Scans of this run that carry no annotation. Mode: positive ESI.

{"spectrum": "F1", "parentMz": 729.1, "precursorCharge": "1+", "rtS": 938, "ions": [[109.2, 22], [155.3, 12], [173.3, 11], [173.5, 36], [229.4, 69], [313.6, 85], [314.6, 20], [467.8, 100], [468.8, 37], [729.2, 12]]}

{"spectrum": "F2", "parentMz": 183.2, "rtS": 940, "ions": [[60.0, 37], [101.1, 26], [114.1, 16], [119.1, 100], [142.1, 4], [142.1, 88], [146.8, 4], [146.9, 6], [173.5, 6], [183.4, 6]]}

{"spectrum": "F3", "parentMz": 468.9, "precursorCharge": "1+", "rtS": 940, "ions": [[89.1, 20], [119.2, 100], [120.2, 8], [123.2, 15], [133.2, 18], [147.2, 36], [165.3, 27], [173.5, 71], [197.3, 40], [285.5, 10]]}

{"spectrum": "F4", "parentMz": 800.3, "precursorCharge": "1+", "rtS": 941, "ions": [[173.5, 13], [173.5, 33], [194.1, 8], [199.7, 9], [213.2, 8], [296.4, 8], [328.8, 8], [497.8, 22], [769.8, 8], [800.3, 100]]}

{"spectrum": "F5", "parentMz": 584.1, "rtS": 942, "ions": [[89.1, 59], [133.2, 65], [173.5, 33], [177.3, 24], [279.5, 11], [280.5, 11], [282.6, 9], [311.6, 8], [371.6, 100], [539.1, 9]]}

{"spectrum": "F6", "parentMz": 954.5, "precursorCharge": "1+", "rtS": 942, "ions": [[173.5, 60], [173.5, 28], [313.6, 14], [341.7, 11], [497.8, 13], [660.0, 34], [661.0, 32], [698.0, 10], [710.1, 11], [954.5, 100]]}

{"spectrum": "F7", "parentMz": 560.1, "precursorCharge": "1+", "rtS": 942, "ions": [[77.2, 3], [94.9, 3], [134.6, 3], [173.5, 18], [173.6, 3], [182.8, 3], [231.8, 3], [255.5, 4], [560.0, 5], [560.1, 100]]}

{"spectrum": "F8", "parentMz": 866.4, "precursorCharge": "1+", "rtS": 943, "ions": [[173.5, 50], [173.6, 8], [313.6, 11], [329.4, 10], [583.8, 44], [584.8, 21], [606.1, 7], [609.9, 15], [610.9, 9], [866.4, 100]]}

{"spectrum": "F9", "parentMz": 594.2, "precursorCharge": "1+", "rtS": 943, "ions": [[146.8, 8], [173.5, 10], [282.6, 8], [309.6, 35], [310.6, 88], [310.6, 25], [311.6, 100], [312.6, 10], [327.7, 23], [328.7, 36]]}

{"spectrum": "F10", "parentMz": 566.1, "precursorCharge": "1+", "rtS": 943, "ions": [[281.6, 26], [282.6, 98], [283.6, 20], [299.6, 25], [309.6, 25], [310.6, 100], [311.6, 24], [327.7, 25], [328.7, 6], [566.1, 37]]}

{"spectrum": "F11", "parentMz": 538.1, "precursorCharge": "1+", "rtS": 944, "ions": [[173.5, 3], [281.6, 32], [282.6, 100], [283.6, 19], [299.6, 35], [300.6, 7], [538.1, 30]]}

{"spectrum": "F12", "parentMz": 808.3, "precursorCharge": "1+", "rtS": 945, "ions": [[173.5, 10], [173.5, 10], [309.5, 4], [313.6, 20], [333.5, 10], [334.5, 3], [497.8, 11], [548.0, 7], [551.8, 3], [808.3, 100]]}

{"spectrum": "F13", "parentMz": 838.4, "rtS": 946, "ions": [[173.5, 19], [239.5, 7], [265.5, 10], [313.6, 100], [339.6, 78], [465.7, 6], [539.8, 19], [565.9, 14], [578.1, 84], [838.4, 22]]}

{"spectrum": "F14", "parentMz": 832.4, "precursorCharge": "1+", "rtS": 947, "ions": [[173.5, 31], [173.5, 15], [313.6, 8], [355.4, 13], [497.8, 36], [498.8, 15], [539.9, 12], [796.3, 100], [797.4, 99], [832.4, 55]]}

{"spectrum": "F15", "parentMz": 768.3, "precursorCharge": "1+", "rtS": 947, "ions": [[173.5, 30], [173.5, 21], [313.6, 5], [468.8, 5], [511.8, 10], [565.9, 14], [566.9, 8], [627.1, 5], [768.1, 6], [768.2, 100]]}

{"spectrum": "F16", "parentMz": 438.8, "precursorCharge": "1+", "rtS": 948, "ions": [[89.1, 46], [133.2, 43], [151.2, 5], [173.5, 8], [177.3, 8], [239.4, 100], [240.4, 7], [357.5, 11], [398.6, 5], [421.8, 5]]}

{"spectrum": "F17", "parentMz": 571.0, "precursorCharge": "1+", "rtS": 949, "ions": [[89.1, 81], [133.2, 72], [134.2, 5], [173.5, 12], [177.3, 22], [283.5, 5], [371.6, 100], [372.6, 24], [554.0, 6], [571.0, 26]]}

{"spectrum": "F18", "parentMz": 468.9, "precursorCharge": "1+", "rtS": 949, "ions": [[89.1, 65], [90.2, 3], [133.2, 52], [173.5, 4], [177.3, 16], [195.3, 4], [239.4, 11], [283.5, 100], [284.5, 15], [451.8, 12]]}

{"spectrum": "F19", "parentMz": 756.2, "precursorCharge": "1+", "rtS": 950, "ions": [[173.5, 29], [173.5, 20], [206.9, 4], [217.0, 4], [257.4, 4], [266.9, 4], [497.8, 24], [499.7, 7], [756.1, 11], [756.2, 100]]}

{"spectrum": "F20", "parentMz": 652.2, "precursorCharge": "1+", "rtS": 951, "ions": [[100.8, 4], [173.5, 40], [176.2, 4], [213.2, 4], [305.4, 4], [330.2, 4], [492.5, 4], [610.4, 4], [652.1, 7], [652.2, 100]]}

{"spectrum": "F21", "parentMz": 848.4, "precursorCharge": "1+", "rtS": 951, "ions": [[173.5, 100], [266.2, 9], [331.0, 9], [365.5, 9], [497.8, 11], [561.9, 10], [781.3, 11], [812.4, 26], [813.4, 30], [848.4, 27]]}

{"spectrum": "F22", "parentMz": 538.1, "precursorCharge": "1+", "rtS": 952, "ions": [[281.6, 35], [282.6, 100], [283.6, 20], [299.6, 35], [300.6, 8], [538.1, 35]]}

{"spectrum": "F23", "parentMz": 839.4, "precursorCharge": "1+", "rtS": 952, "ions": [[173.5, 12], [173.5, 9], [313.6, 100], [314.6, 33], [339.6, 85], [340.6, 25], [539.8, 20], [578.1, 53], [579.1, 50], [583.8, 27]]}

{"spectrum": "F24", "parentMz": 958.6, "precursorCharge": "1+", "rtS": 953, "ions": [[123.1, 7], [173.5, 28], [173.5, 100], [176.1, 8], [497.8, 13], [660.0, 21], [661.0, 23], [779.3, 10], [845.9, 9], [958.6, 41]]}

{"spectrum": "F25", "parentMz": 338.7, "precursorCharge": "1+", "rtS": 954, "ions": [[69.1, 13], [71.7, 7], [72.1, 11], [97.2, 8], [101.2, 7], [109.2, 7], [111.2, 8], [173.5, 11], [173.5, 10], [338.7, 100]]}

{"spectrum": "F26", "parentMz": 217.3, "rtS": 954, "ions": [[66.5, 5], [81.0, 13], [107.2, 6], [108.4, 5], [136.9, 5], [146.8, 5], [158.9, 5], [173.5, 10], [208.1, 5], [217.3, 100]]}

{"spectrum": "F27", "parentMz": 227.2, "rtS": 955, "ions": [[78.5, 5], [91.1, 100], [118.1, 8], [140.1, 7], [141.1, 14], [173.5, 32], [173.5, 17], [185.2, 7], [186.4, 6], [227.4, 5]]}

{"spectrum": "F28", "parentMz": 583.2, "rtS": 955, "ions": [[173.5, 17], [251.4, 5], [281.6, 34], [282.6, 100], [283.6, 21], [299.6, 33], [300.6, 8], [537.1, 6], [538.1, 67], [539.1, 45]]}

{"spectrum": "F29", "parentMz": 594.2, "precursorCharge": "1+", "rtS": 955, "ions": [[282.6, 2], [309.6, 32], [310.6, 100], [311.6, 23], [327.7, 31], [328.7, 6], [594.2, 30]]}

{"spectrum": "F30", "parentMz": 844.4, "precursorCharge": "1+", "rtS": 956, "ions": [[146.9, 5], [173.5, 8], [313.6, 10], [353.6, 8], [379.7, 15], [380.7, 6], [605.9, 7], [618.1, 100], [619.1, 81], [844.4, 29]]}

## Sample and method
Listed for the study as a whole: Synechococcus, environmental samples
Mass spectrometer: Orbitrap ID-X
Study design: Interlaboratory comparison of LC-MS analysis of marine dissolved organic matter and algal extracts. Samples include algal extracts (A), a mixture (M), and dilutions/mixtures thereof, with blanks and QC mixes measured in triplicate in positive mode.
Run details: method: Orbitrap ID-X, positive mode, MS2; material: algal extract; extract: PPL solid-phase extraction
Title: DOM Interlab-LCMS 2021 - lab13
MassIVE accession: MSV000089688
